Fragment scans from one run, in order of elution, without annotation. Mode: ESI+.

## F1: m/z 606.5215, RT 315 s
606.5249,"1000" | 184.0746,"803" | 132.1429,"147" | 59.0646,"66" | 104.1081,"44" | 100.1163,"43" | 86.1000,"40"

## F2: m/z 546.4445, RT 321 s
546.4481,"1000" | 100.1145,"653" | 529.3699,"239" | 83.0877,"189" | 227.0833,"83" | 529.4024,"64" | 88.1122,"52" | 473.4101,"30"

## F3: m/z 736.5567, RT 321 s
678.5062,"1000" | 595.4719,"270" | 184.0733,"170"

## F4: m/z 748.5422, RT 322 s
748.5396,"1000" | 563.5001,"526" | 184.0733,"152" | 690.5070,"33"

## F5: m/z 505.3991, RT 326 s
505.3992,"1000" | 59.0640,"398" | 432.3803,"97" | 432.3917,"87" | 123.1173,"78" | 445.3557,"59" | 114.0885,"50"

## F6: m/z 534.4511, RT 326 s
534.4558,"1000" | 88.1142,"761" | 439.1296,"73" | 461.4290,"46" | 397.0470,"40" | 123.1160,"30"

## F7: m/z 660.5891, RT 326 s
270.3146,"1000" | 660.5841,"102" | 184.0740,"83"

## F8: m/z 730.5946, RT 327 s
184.0735,"1000" | 712.5989,"912" | 550.5437,"244" | 264.2690,"190" | 339.2878,"167" | 654.5248,"133" | 265.2739,"103" | 589.5509,"99" | 266.2744,"95" | 532.5313,"94" | 392.2968,"81" | 492.4734,"66" | 185.0772,"64" | 568.5522,"62" | 713.4957,"59" | 549.5489,"57" | 587.4940,"55" | 547.4587,"54" | 59.0645,"54" | 548.5439,"51" | 728.1948,"44" | 671.4783,"42"

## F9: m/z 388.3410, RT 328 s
284.2970,"1000" | 388.3463,"730" | 371.3115,"679" | 267.2687,"489" | 129.0560,"310" | 344.3141,"262" | 259.1905,"175" | 371.2354,"101" | 71.0893,"99" | 88.1126,"91" | 371.2145,"78" | 241.1765,"68" | 57.0736,"67" | 100.1137,"65" | 97.1030,"64" | 216.1393,"47" | 137.1402,"47" | 267.2903,"46"

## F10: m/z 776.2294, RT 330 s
776.2341,"1000" | 591.5280,"888" | 355.0679,"456" | 184.0724,"405" | 371.0999,"318" | 593.4464,"237" | 429.0833,"231" | 445.1143,"210" | 717.4494,"204" | 590.5062,"188" | 281.0488,"184" | 341.0160,"164" | 661.6105,"155" | 389.1142,"119" | 593.4664,"117" | 371.1185,"106" | 726.5020,"104" | 571.4734,"97" | 589.5222,"94" | 266.9870,"91" | 689.5428,"85" | 590.5311,"83"

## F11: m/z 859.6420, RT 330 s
625.5177,"1000" | 413.2667,"804" | 469.3282,"586" | 859.6511,"379" | 283.0203,"262" | 577.5143,"137" | 842.5268,"122" | 783.6623,"120" | 674.5143,"111" | 599.4758,"103" | 519.4886,"82" | 779.6235,"75" | 842.4877,"65" | 184.0715,"64" | 760.5966,"60" | 207.9945,"59" | 718.4998,"52" | 841.6329,"50" | 652.5411,"50" | 856.7681,"44" | 799.4301,"43"

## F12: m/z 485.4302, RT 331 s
485.4297,"1000" | 59.0642,"509" | 467.3459,"246" | 452.3478,"132" | 88.1106,"87" | 452.3716,"66" | 441.3556,"65" | 398.2339,"41"

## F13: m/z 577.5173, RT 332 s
227.2000,"1000" | 228.2037,"726" | 560.4512,"77" | 560.4733,"46"

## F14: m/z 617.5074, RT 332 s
617.5074,"1000" | 370.3559,"178" | 581.4301,"71" | 59.0644,"53" | 161.1400,"25" | 463.3866,"21" | 100.1170,"20" | 558.1677,"12" | 414.2707,"10" | 59.0581,"8" | 227.1716,"7"

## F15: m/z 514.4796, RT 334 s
514.4756,"1000" | 88.1140,"298" | 452.4012,"114" | 413.2620,"68" | 454.3547,"57" | 452.4194,"52" | 391.2816,"35" | 413.2792,"23" | 497.4449,"20" | 454.1965,"19" | 85.0338,"12"

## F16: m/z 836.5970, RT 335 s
695.5019,"1000" | 651.5298,"943" | 778.5388,"129"

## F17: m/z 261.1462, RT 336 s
98.9754,"1000" | 140.0034,"344" | 141.0056,"304" | 159.0311,"284" | 160.0348,"233" | 99.9781,"164" | 244.1509,"128" | 141.0408,"122" | 201.0647,"87" | 160.0075,"78" | 158.9968,"77" | 243.1529,"64" | 151.0760,"50"

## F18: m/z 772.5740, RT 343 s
772.5648,"1000" | 754.5582,"736" | 592.5060,"297" | 264.2675,"188" | 574.4955,"114" | 587.5375,"84" | 184.0720,"66" | 610.5723,"32"

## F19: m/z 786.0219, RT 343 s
601.5139,"1000" | 184.0732,"144"

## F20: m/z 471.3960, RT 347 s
471.3975,"1000" | 394.3662,"237" | 413.2640,"166" | 149.0732,"37" | 352.3539,"27" | 454.0975,"21" | 88.1120,"18" | 59.0626,"17" | 237.0093,"15" | 132.0470,"15" | 411.2614,"14" | 102.1239,"14" | 323.3343,"13" | 131.0611,"13" | 370.3500,"10" | 469.8896,"10"

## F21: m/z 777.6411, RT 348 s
184.0732,"1000" | 592.5378,"702" | 719.5403,"379" | 578.5212,"188" | 577.5201,"169" | 636.5056,"95" | 651.5295,"87" | 604.5354,"85" | 760.5417,"76" | 355.2839,"68" | 591.5346,"65" | 354.2781,"60" | 185.0769,"56"

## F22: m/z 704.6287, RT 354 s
184.0730,"1000" | 185.0753,"430" | 686.5659,"206" | 125.0002,"113" | 702.3315,"82" | 184.9616,"66" | 86.0979,"44" | 184.8563,"41"

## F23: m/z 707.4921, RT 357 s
184.0728,"1000" | 185.0757,"342" | 578.5210,"59" | 124.9997,"54" | 705.2827,"53"

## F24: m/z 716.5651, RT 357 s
575.4945,"1000" | 601.5142,"686" | 698.5519,"272" | 574.4861,"154" | 184.0729,"142" | 536.5045,"101" | 518.4913,"91" | 573.4875,"79" | 699.4950,"57" | 308.2942,"47"

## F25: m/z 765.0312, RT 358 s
623.5026,"1000" | 624.5059,"895" | 765.0279,"193" | 337.2730,"111" | 603.5287,"94"

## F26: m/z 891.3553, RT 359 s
891.3513,"1000" | 706.5819,"594" | 705.5811,"70" | 614.5554,"52" | 631.5536,"50" | 874.5841,"29"

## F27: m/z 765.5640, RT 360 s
624.5050,"1000" | 623.5042,"102" | 707.5414,"57" | 337.2747,"52" | 338.2778,"49"

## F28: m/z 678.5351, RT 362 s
184.0737,"1000" | 552.5048,"397" | 563.5010,"223" | 481.4507,"76" | 535.5057,"68" | 660.5308,"52" | 643.5306,"51" | 285.2336,"45" | 499.4870,"43"

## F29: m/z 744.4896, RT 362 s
184.0736,"1000" | 547.4717,"430" | 726.5763,"298" | 285.2428,"232" | 337.2748,"211" | 565.4828,"146" | 311.2581,"132" | 564.5242,"96" | 603.5288,"95" | 546.5131,"57" | 263.2456,"51"

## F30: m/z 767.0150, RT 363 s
708.5432,"1000" | 625.5079,"675" | 184.0743,"235" | 626.5079,"212" | 707.5353,"154" | 624.5099,"150" | 709.5450,"119" | 623.5021,"107" | 767.0145,"98" | 185.0762,"61" | 706.5413,"44"

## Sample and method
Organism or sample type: Mus musculus
Study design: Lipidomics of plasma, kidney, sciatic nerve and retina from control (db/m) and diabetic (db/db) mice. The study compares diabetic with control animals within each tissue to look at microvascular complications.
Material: sciatic nerve
Genotype: db/db
Health: diabetic
Enos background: +/+
Project: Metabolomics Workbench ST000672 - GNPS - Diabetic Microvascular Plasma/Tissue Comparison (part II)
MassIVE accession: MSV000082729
